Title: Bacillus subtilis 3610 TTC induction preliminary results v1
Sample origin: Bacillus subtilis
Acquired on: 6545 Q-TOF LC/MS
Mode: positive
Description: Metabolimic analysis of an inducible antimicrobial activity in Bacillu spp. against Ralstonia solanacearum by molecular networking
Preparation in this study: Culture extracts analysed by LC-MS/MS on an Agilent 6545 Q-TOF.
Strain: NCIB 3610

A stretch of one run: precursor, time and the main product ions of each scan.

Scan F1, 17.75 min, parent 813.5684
163.1495,18
189.1644,13
197.0810,29
231.1749,11
249.2236,11
261.2219,28
386.3095,15
447.2243,16
493.4152,12
511.3809,13
531.4752,14
535.2719,64
573.4885,11
577.5328,14
595.4727,252
595.5079,31
595.5408,13
596.4707,19
597.4901,13
615.4935,11
795.6763,15
813.5692,999

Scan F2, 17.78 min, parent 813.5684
445.1188,30
632.6381,33
663.4571,54
664.4581,55
668.6251,37
683.5984,49
684.6101,31
708.6292,35
709.6138,30
813.5678,999

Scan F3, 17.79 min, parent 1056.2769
73.0470,85
223.0644,61
281.0505,125
297.0822,46
341.0182,92
355.0708,464
355.1017,53
371.1027,999
371.1249,224
371.2969,46
429.0921,187
445.1221,507
445.1632,52
503.1088,76
519.1385,138
595.4725,709
595.5282,56
813.5689,186
855.6867,59
873.6964,234
890.7249,724
1056.2784,423

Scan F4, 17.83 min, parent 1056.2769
281.0533,136
355.0710,325
371.1012,951
371.1204,201
429.0886,231
445.1220,604
663.4606,226
709.6141,116
711.6348,162
813.5699,321
813.5900,122
814.5725,306
890.7258,506
891.7274,260
892.7323,155
894.7047,171
895.6865,113
912.7629,287
913.7737,124
918.7318,142
935.7289,127
1056.2782,999

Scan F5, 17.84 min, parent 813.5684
95.0846,20
121.1031,12
149.1323,17
163.1470,34
197.0785,13
335.2592,21
342.9944,12
355.0681,15
414.2641,20
461.2226,17
461.2345,16
497.3894,18
531.4742,14
534.2602,19
535.2690,85
573.4869,28
595.4734,298
597.5006,14
599.5122,22
649.5139,13
754.5448,17
813.5688,999

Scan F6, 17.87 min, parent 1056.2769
281.0512,189
355.0707,258
371.1011,895
371.1236,143
429.0913,265
445.1211,638
519.1428,164
663.4574,243
760.2012,160
813.5742,321
814.5675,187
814.5858,140
886.7461,128
890.7245,501
891.7280,491
891.7615,129
892.7274,151
912.7670,270
913.7662,191
918.7213,161
922.0007,144
1056.2784,999

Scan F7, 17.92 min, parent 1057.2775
355.0700,206
371.1025,588
372.1020,301
429.0905,173
430.0870,134
445.1207,213
446.1218,168
663.4553,171
711.6328,144
760.2048,175
761.2059,165
813.5740,219
814.5737,139
877.7327,186
890.7248,525
890.7605,173
891.7302,370
894.7026,242
895.6948,184
912.7672,239
917.7246,234
1057.2794,999

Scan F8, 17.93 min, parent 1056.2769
261.2224,87
281.0504,118
285.0115,75
355.0711,331
371.1014,999
371.1220,202
371.1462,79
372.1047,96
429.0905,317
445.1210,553
445.1510,100
445.1753,66
446.1191,72
503.1014,71
519.1398,182
595.4730,800
595.5098,80
596.4788,107
873.7010,215
890.7251,889
890.7937,103
1056.2765,668

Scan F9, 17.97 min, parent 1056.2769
73.0465,77
261.2233,258
265.0196,71
281.0517,230
341.0112,75
355.0712,452
355.0910,65
371.1021,999
429.0900,163
445.1198,548
519.1416,152
521.4329,68
593.4485,75
595.4726,557
639.9446,63
855.7430,58
873.6984,250
874.7097,63
890.7228,693
890.7775,127
890.8046,66
1056.2786,590

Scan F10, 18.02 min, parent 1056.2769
213.1587,73
259.2066,96
281.0497,158
297.0820,173
355.0731,67
356.0722,92
371.1010,999
371.1218,192
429.0911,120
445.1210,797
445.1602,91
519.1363,160
592.5599,71
595.4710,839
595.5171,99
596.4729,98
597.4840,61
873.6972,277
873.7241,158
890.7242,930
891.7286,62
1056.2778,484

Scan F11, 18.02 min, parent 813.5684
81.0685,21
123.1144,22
183.0765,27
223.0643,49
281.0515,21
283.2594,26
299.2742,24
355.0704,59
371.1019,227
371.1216,43
371.1410,20
371.1804,22
424.2935,20
429.0905,39
445.1221,107
519.1469,26
535.2667,59
595.4794,28
613.4894,24
761.5859,24
777.6226,29
813.5695,999

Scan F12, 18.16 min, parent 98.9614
55.7780,561
55.7835,305
59.7430,207
65.6846,467
65.6914,363
65.6981,143
65.9209,426
80.4710,999
80.4809,298
91.4594,164
92.3290,326
